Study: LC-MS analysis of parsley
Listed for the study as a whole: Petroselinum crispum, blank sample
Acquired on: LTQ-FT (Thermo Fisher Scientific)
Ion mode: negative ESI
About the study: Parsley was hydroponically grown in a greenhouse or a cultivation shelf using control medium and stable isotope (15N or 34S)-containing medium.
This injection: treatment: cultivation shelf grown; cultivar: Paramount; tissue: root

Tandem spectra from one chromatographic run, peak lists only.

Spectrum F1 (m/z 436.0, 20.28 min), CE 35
199.9 13
213.9 5
244.0 8
258.0 62
285.8 5
287.9 7
301.9 37
329.7 6
331.9 100
345.3 4
345.9 17
373.8 4
392.0 40
418.0 86

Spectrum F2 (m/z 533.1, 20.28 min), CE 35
291.3 4
321.2 49
341.2 20
411.3 21
414.3 15
429.1 46
489.0 14
515.1 100

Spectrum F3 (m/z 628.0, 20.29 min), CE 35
224.1 3
242.1 6
286.2 13
435.1 5
435.8 11
437.1 100
538.4 10
610.3 5
611.3 6

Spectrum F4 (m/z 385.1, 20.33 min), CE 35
339.2 100

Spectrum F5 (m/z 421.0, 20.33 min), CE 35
191.1 100
402.9 5

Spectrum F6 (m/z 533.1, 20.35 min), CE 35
191.1 27
196.0 21
282.1 43
323.3 47
341.0 54
443.2 36
446.5 81
453.4 34
471.4 59
514.8 100
515.5 96

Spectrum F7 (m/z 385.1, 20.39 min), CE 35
339.2 100

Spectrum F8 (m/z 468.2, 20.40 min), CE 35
197.9 4
339.2 100
378.1 3
450.1 7

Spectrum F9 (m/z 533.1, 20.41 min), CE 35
330.3 8
341.4 10
342.9 9
388.4 24
429.2 100
487.2 44
515.2 32

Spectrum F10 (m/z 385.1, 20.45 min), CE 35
339.2 100

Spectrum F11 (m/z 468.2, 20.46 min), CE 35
306.1 6
339.3 100
450.5 7

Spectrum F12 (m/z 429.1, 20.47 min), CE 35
190.9 5
339.2 35
341.3 6
383.1 100
410.9 5

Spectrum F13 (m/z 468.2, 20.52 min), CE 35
306.2 5
339.2 100

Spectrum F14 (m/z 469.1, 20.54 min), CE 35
339.2 100
340.3 5
385.0 6
422.7 7

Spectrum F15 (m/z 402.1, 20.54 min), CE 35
247.1 7
256.0 13
298.0 3
313.1 17
313.9 11
315.3 19
356.1 7
358.2 6
383.3 38
384.1 100
385.2 15

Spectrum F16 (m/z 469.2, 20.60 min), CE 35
339.2 100
340.2 8
422.9 8

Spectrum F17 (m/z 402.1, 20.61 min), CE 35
230.6 13
233.1 23
242.1 31
286.4 65
296.1 14
304.0 56
355.9 62
383.3 26
384.3 100

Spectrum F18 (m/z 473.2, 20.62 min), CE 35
177.0 20
269.1 51
303.7 35
337.0 19
341.3 80
342.2 69
343.3 22
383.1 15
402.3 18
427.3 33
428.3 20
453.3 100
454.7 19
455.5 14

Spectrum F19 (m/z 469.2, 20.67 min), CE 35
339.2 100
340.1 7
385.1 18
423.1 24

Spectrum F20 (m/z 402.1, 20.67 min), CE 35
126.8 23
206.2 15
226.1 33
271.2 46
310.3 34
321.0 60
356.2 39
358.2 33
383.3 100

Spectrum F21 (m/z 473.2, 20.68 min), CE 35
340.3 16
342.0 100
343.3 18
383.3 17
386.1 17
387.2 10
389.2 11
412.8 10
425.5 11
427.3 15
429.0 8
437.3 9
453.1 64
455.3 9

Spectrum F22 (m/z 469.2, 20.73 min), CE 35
339.2 100
340.3 8
385.1 44
423.0 30

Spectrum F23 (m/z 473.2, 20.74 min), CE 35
132.9 25
270.1 13
340.4 16
341.3 19
342.3 53
343.2 36
383.2 100
387.1 27
427.1 13
429.1 12
443.2 22
453.3 88
454.3 26
455.3 81

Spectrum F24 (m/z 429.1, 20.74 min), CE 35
191.1 5
296.8 7
339.2 100
340.3 4
341.2 3
383.2 69
384.3 9
385.2 13
393.2 3
411.3 3

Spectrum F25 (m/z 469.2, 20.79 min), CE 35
339.2 100
340.2 4
385.2 14
423.0 10

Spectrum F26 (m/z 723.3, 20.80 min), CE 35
383.2 100
703.3 80
704.7 4
705.4 5

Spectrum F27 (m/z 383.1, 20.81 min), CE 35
112.9 32
115.0 5
156.9 14
160.9 11
175.0 25
207.0 94
265.2 14
321.2 25
322.3 5
323.3 91
337.0 6
341.3 18
347.2 11
365.1 100

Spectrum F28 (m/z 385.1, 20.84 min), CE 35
339.2 100

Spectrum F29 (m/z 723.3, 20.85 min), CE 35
383.2 100
703.5 28

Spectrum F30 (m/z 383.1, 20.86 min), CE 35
113.0 53
128.9 9
156.9 24
158.9 7
161.1 22
175.1 57
207.1 100
247.2 5
265.1 10
321.2 25
323.1 77
341.2 12
347.4 10
365.2 78

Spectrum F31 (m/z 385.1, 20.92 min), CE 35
339.2 100

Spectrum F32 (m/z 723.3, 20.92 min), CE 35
383.2 100
703.4 23

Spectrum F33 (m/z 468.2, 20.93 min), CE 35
339.2 100
383.2 6
384.2 4

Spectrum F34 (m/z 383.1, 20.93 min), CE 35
112.9 41
128.9 4
157.0 19
160.9 12
175.1 27
189.0 3
207.1 100
247.0 3
265.3 15
321.2 36
323.1 63
337.0 3
347.1 5
365.2 83

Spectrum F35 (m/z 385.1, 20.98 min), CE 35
339.2 100

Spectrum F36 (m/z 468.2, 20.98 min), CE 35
339.2 100

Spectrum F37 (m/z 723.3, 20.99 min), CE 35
383.2 100
703.3 4

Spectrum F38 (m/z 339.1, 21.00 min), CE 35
161.0 6
207.1 100

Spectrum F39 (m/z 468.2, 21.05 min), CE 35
339.3 100

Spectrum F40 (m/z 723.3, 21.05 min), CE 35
383.2 100

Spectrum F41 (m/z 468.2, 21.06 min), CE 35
339.2 100
340.4 5

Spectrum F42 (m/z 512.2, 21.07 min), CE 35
311.4 5
383.1 100
396.5 7
422.1 7
468.0 4
492.1 47

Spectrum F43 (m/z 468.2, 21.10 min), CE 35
339.2 100
340.2 14

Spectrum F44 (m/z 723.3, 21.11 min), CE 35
383.2 100
703.3 5

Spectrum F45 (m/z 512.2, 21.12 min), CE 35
380.9 5
383.2 100
384.3 6
421.2 5
492.4 45
494.4 4

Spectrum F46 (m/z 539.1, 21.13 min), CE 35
198.9 100
331.0 7
365.5 17
383.3 14
409.3 17
410.4 8
419.3 16
433.2 8
479.1 10
493.3 58
495.0 11
501.3 27
503.1 9
519.5 9

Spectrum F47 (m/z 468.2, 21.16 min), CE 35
339.1 100
340.1 4

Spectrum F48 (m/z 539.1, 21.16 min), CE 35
155.4 14
175.0 10
198.9 100
349.0 55
363.3 44
392.2 9
410.4 7
434.9 25
495.4 19
501.5 72
507.1 35
521.4 18

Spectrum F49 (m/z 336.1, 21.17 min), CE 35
128.0 100
293.2 3

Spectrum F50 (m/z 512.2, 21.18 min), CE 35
171.9 5
380.9 7
383.1 100
384.0 6
492.3 61

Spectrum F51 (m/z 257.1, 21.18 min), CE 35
127.9 100

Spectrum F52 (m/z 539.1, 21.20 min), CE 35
155.2 13
183.0 7
199.0 100
280.9 21
380.5 14
410.5 12
479.1 6
493.1 80

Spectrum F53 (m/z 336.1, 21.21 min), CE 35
127.9 100
163.5 6
216.8 7
292.0 30

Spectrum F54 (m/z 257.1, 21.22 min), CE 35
128.0 100

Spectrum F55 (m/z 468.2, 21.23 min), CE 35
341.1 100

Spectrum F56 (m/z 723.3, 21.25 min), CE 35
383.2 100
703.5 27

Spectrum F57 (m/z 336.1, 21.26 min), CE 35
128.0 100
160.2 4
317.2 11
318.4 49

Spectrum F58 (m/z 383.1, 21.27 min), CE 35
113.0 62
115.0 7
129.1 6
156.9 11
161.0 13
175.0 39
207.2 100
265.2 10
321.1 26
323.2 69
337.2 13
339.1 7
347.2 7
365.2 91

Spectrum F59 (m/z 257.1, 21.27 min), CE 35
127.9 100

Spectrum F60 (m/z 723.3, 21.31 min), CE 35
383.2 100
703.3 32

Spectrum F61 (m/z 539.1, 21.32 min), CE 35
156.1 8
199.0 100
200.0 29
349.9 8
410.4 5
411.3 3
456.3 5
476.2 18
480.4 22
494.2 43
496.3 6
501.3 6
522.0 8

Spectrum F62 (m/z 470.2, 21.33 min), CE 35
339.1 3
341.2 100

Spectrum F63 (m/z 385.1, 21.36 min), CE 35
339.2 100

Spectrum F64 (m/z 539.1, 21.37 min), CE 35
154.9 15
199.0 100
199.9 67
220.9 6
363.5 3
394.2 5
410.3 4
411.5 3
480.7 8
494.0 6
521.3 3

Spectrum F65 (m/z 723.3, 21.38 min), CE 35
383.3 99
703.4 100

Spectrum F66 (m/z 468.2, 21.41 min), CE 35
339.2 100

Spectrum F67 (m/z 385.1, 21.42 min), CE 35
339.2 100

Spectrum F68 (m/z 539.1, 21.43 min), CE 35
155.0 10
156.1 7
199.0 100
200.0 80
345.9 5
378.2 8
409.1 8
426.0 6
464.3 6
465.9 14
492.8 6
494.3 19
520.1 9
521.2 9

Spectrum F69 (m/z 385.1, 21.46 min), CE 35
339.2 100

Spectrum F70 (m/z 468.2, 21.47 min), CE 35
339.3 100

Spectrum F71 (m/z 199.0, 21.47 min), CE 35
154.9 100

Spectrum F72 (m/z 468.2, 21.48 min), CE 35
339.2 4
340.3 10
341.2 100

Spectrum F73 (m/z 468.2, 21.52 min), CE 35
339.3 100

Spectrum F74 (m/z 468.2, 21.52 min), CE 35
339.2 100
340.4 4
407.8 4

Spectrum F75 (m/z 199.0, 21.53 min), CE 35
154.9 100

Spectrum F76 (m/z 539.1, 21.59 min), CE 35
154.9 3
199.0 100
274.3 6
372.2 3
410.4 4
503.5 6

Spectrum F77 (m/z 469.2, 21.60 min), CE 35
339.3 100
340.2 8

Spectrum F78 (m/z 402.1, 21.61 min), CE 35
358.6 19
384.0 100

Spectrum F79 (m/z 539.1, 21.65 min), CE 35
155.0 10
199.1 100
294.1 4
378.3 5
409.8 10
492.9 19
501.3 3
521.4 11

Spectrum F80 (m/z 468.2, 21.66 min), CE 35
339.3 100
340.3 5
424.2 3

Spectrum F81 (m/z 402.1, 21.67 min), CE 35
188.1 50
254.2 13
255.9 60
258.2 71
273.0 42
355.9 90
384.2 100

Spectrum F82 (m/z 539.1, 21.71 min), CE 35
199.0 100
409.4 7
437.0 4
455.2 7
495.4 4
521.3 7
522.3 7

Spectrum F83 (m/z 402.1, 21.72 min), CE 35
137.0 21
308.3 58
339.9 60
384.2 100

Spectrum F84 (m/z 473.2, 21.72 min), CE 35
197.1 6
269.0 16
302.8 12
343.3 13
381.0 31
383.4 29
401.0 24
426.1 15
427.4 12
429.2 19
437.2 14
443.3 7
453.2 100
455.2 97

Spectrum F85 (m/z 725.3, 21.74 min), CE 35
383.2 100
385.0 17
443.3 6
513.3 5
517.1 8
593.1 20
660.8 5
681.0 6
704.4 25
705.4 7
707.1 11

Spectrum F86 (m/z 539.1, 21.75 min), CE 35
155.1 20
198.9 56
200.0 100
273.3 16
394.1 34
411.1 10
456.1 19
473.5 18
494.1 41
496.3 49
511.4 20
522.1 39
523.2 24
525.3 16

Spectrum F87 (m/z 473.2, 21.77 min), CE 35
133.0 14
308.2 6
340.8 12
343.3 4
344.0 5
381.1 18
383.2 19
386.7 11
411.2 5
414.0 5
427.2 44
429.2 6
453.3 82
455.3 100

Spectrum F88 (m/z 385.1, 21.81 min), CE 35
339.2 100

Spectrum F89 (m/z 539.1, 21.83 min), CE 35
154.9 49
156.2 18
198.8 69
200.0 95
244.0 33
272.8 17
346.1 20
394.1 21
449.0 21
478.7 22
496.2 100
502.4 31
503.3 20
522.4 55

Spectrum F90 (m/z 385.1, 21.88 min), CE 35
339.2 100

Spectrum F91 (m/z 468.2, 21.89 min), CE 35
339.3 100
